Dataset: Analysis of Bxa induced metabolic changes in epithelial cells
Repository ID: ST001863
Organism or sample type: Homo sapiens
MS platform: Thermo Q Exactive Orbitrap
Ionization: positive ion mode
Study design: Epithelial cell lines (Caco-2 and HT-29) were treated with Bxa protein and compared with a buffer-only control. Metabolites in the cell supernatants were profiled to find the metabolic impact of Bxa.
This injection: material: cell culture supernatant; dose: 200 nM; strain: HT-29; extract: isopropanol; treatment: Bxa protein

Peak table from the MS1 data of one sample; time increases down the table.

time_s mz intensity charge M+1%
333 420.200 5.8e4 1 39
333 652.515 4.2e4 1 43
333 139.988 2.6e4 - -
333 303.884 2.5e4 - -
333 274.983 1.9e4 - -
333 287.889 1.9e4 - -
333 408.788 1.8e4 - -
334 89.507 9.2e4 - -
334 392.316 5.0e4 1 29
334 184.985 4.3e4 - -
334 492.817 2.2e4 - -
334 140.962 2.1e4 - -
334 276.108 1.8e4 - -
334 296.046 4.8e4 - -
335 245.161 2.8e4 - -
335 768.554 2.5e4 1 39
335 206.111 2.5e4 - -
335 394.180 5.8e4 1 32
335 155.081 3.7e4 - -
335 443.175 2.6e4 - -
335 298.090 2.0e4 - -
336 404.164 4.9e4 1 13
336 280.044 3.7e4 - -
336 136.062 2.0e5 1 6
336 549.417 7.4e4 2 51
336 238.059 7.5e4 - -
336 421.181 7.1e4 1 17
336 223.082 2.5e4 - -
337 314.306 3.5e4 - -
337 353.084 7.3e4 1 14
337 400.147 3.2e4 - -
337 346.180 3.1e4 1 34
337 344.316 2.1e4 1 32
338 353.936 1.8e4 - -
338 402.243 1.9e5 1 29
338 242.284 8.0e4 1 21
339 335.095 7.5e4 - -
339 486.111 4.3e4 1 22
339 368.259 1.1e5 1 29
340 131.930 2.2e4 - -
340 471.796 1.0e5 - -
340 453.786 5.6e4 - -
340 303.884 4.8e4 - -
340 490.818 3.1e4 - -
340 139.988 3.1e4 - -
340 233.982 2.0e4 - -
340 286.274 8.0e4 - -
340 316.285 7.1e4 1 17
340 313.105 1.9e4 - -
341 386.215 1.8e5 1 24
341 277.090 1.5e5 1 9
341 314.086 7.8e4 1 13
341 465.133 4.2e4 - -
341 250.178 4.1e4 - -
341 160.062 2.6e4 - -
341 535.401 2.5e4 2 63
341 205.063 2.4e4 - -
341 295.094 1.6e5 1 15
341 356.093 3.4e4 1 14
341 192.052 2.4e4 - -
342 332.331 4.6e4 1 24
342 266.173 3.2e4 - -
342 413.142 2.3e4 - -
342 260.165 2.0e4 - -
342 293.101 1.8e4 - -
342 272.295 1.2e5 - -
342 494.812 6.2e4 - -
342 420.348 2.8e4 - -
342 471.796 2.3e4 - -
343 408.112 3.4e4 - -
343 334.311 3.9e4 1 32
343 273.298 2.2e4 - -
344 375.066 3.9e4 1 15
344 302.124 4.6e4 - -
344 289.080 3.0e4 - -
344 344.353 2.0e4 - -
344 124.087 1.1e5 - -
344 304.300 3.5e4 1 26
344 571.931 2.9e4 - -
344 374.327 2.8e4 1 25
344 267.098 2.1e4 - -
345 392.316 6.9e4 1 23
345 687.216 5.1e4 1 40
345 214.034 2.7e4 - -
345 205.074 2.0e4 - -
345 571.430 4.3e4 1 27
345 312.005 1.8e4 - -
346 288.279 4.2e4 - -
346 229.975 1.4e5 - -
346 158.027 1.2e5 - -
346 124.087 9.5e4 - -
346 260.973 5.8e4 - -
346 271.001 5.6e4 - -
346 203.053 5.5e4 - -
346 313.012 2.5e4 - -
346 404.172 2.1e4 1 26
346 354.243 5.3e4 1 25
346 245.267 4.0e4 - -
346 394.299 2.7e4 1 24
346 299.162 2.4e4 - -
